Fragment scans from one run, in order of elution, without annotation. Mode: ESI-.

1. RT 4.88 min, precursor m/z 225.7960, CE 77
123.902=26
125.900=100
127.898=29
225.796=18

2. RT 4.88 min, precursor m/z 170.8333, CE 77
72.009=26
73.013=33
99.930=8
110.080=14
153.065=17
154.069=100
170.834=28

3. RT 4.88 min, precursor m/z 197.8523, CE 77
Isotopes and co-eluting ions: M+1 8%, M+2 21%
47.548=6
49.280=7
61.988=100
62.814=7
63.035=7
105.824=7
175.034=7

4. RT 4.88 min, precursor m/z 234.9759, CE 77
59.014=100
61.988=29
113.044=15
145.178=17
150.042=18

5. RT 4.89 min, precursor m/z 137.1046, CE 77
59.014=1
90.096=1
92.977=1
94.981=1
137.105=100

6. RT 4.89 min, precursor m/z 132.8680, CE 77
66.010=2
125.030=1
132.868=100

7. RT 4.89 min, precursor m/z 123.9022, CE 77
43.408=1
68.724=1
123.902=100

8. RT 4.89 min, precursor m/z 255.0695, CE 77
51.619=3
61.988=100
93.071=3
148.682=3
221.574=4

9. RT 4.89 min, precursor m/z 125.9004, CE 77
48.425=2
49.781=2
65.173=2
69.516=2
95.506=2
96.572=2
125.900=100

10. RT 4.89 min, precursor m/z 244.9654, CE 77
59.014=100
191.679=11
225.084=10
227.842=11

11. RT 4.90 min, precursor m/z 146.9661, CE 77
45.994=4
61.988=100

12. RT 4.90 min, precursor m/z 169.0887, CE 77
72.009=50
108.072=17
152.062=100
153.066=7
169.089=61

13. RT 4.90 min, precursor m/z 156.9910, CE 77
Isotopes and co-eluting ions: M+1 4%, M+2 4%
59.014=100
69.060=11
89.871=11
112.922=24

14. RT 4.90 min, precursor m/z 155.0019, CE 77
43.719=73
53.906=70
69.221=69
69.484=75
71.387=64
72.560=80
76.766=76
84.597=100
112.105=75

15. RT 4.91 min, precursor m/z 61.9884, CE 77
45.994=7
61.988=100

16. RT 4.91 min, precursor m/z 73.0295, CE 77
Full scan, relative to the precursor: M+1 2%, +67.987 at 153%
48.342=3
73.030=100

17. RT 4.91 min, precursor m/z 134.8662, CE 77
134.866=100
134.892=3
135.045=1

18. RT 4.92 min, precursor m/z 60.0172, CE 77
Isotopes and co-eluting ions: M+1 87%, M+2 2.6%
60.017=100

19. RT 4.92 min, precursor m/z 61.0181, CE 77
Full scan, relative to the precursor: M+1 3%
61.018=100

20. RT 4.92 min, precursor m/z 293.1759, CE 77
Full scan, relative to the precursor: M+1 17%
71.014=5
189.093=5
192.116=6
193.161=4
220.147=46
221.155=100
221.182=6
236.105=53
236.129=4

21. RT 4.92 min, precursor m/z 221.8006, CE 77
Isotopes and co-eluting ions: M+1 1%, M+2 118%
63.963=4
78.986=5
123.902=100
221.801=11

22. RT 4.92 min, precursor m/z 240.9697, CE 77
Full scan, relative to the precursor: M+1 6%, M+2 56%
52.970=4
59.014=100
66.997=4
94.999=4
209.860=4

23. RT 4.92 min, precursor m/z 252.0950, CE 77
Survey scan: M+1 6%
72.009=14
109.076=8
153.065=42
157.967=4
170.092=100

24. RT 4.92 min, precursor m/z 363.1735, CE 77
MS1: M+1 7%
65.951=3
65.978=3
72.009=9
80.880=3
153.065=40
156.188=3
170.092=100
266.092=3

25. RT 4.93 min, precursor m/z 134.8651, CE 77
134.830=1
134.866=100
134.893=3

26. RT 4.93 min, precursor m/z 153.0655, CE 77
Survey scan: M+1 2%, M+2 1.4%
40.019=11
109.076=86
153.066=100

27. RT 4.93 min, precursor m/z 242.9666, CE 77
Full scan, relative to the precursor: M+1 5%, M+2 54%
56.357=6
59.014=100
94.117=7
100.357=7

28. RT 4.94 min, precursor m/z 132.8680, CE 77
66.010=1
132.868=100

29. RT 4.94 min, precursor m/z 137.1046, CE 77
59.014=1
137.105=100

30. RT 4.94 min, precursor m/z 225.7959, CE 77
123.902=22
125.900=100
127.897=24
225.796=16

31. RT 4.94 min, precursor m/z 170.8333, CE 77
46.969=5
72.009=23
73.008=5
73.013=26
109.075=6
110.079=7
146.848=5
153.065=13
154.069=100
170.834=23

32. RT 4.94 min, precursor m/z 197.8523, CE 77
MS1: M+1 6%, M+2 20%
61.988=100
77.052=6
95.692=6

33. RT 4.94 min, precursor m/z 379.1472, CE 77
72.009=11
153.066=39
170.092=100
266.730=5

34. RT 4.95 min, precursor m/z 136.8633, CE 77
46.002=2
59.014=2
92.978=2
136.863=100

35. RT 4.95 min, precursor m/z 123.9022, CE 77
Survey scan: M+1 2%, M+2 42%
41.014=2
41.999=2
45.015=2
123.902=100

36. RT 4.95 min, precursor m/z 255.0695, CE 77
61.988=100
63.958=3
106.927=3
130.006=3
221.159=3

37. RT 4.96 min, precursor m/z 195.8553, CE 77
61.988=100
95.207=6

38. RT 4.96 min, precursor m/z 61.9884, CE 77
45.994=6
61.988=100

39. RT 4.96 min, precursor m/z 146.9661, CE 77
45.994=4
61.988=100

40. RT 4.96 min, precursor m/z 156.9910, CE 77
59.014=100
112.923=21

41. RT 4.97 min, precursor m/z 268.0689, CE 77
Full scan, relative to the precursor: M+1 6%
63.803=14
125.918=14
147.589=10
153.066=40
170.092=100
200.681=11
235.330=10

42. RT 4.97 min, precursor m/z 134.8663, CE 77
134.866=100
134.894=2
134.908=1

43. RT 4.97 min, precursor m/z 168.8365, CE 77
72.009=61
108.073=15
125.098=5
133.035=5
152.062=100
168.837=24

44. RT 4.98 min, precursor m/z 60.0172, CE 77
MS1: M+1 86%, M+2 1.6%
60.017=100

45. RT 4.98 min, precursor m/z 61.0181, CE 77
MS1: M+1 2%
43.032=1
61.018=100

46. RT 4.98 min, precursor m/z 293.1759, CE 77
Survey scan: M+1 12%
71.014=4
192.116=9
193.161=7
220.147=55
221.155=100
236.105=58
236.134=6

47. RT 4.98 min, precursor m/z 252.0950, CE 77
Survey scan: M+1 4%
72.009=13
153.066=44
170.092=100
208.011=5
239.111=5

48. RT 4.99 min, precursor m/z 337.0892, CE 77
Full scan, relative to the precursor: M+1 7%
55.608=28
55.860=24
59.141=24
60.688=28
61.988=100
70.369=25
130.427=27
141.256=26
180.285=24
242.326=28
243.502=25

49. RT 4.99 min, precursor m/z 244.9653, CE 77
54.047=10
59.014=100
78.777=10
81.854=8
122.530=8
151.438=8
155.270=9
163.406=7
165.981=8

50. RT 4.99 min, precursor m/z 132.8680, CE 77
132.833=1
132.868=100

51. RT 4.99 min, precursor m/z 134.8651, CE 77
134.866=100
134.894=2

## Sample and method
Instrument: Thermo Orbitrap Exploris 240
Preparation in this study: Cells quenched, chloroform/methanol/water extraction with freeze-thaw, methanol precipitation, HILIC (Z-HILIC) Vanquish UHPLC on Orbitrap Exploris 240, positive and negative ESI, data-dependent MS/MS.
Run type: pooled QC
Run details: material: Bacterial cells
Dataset: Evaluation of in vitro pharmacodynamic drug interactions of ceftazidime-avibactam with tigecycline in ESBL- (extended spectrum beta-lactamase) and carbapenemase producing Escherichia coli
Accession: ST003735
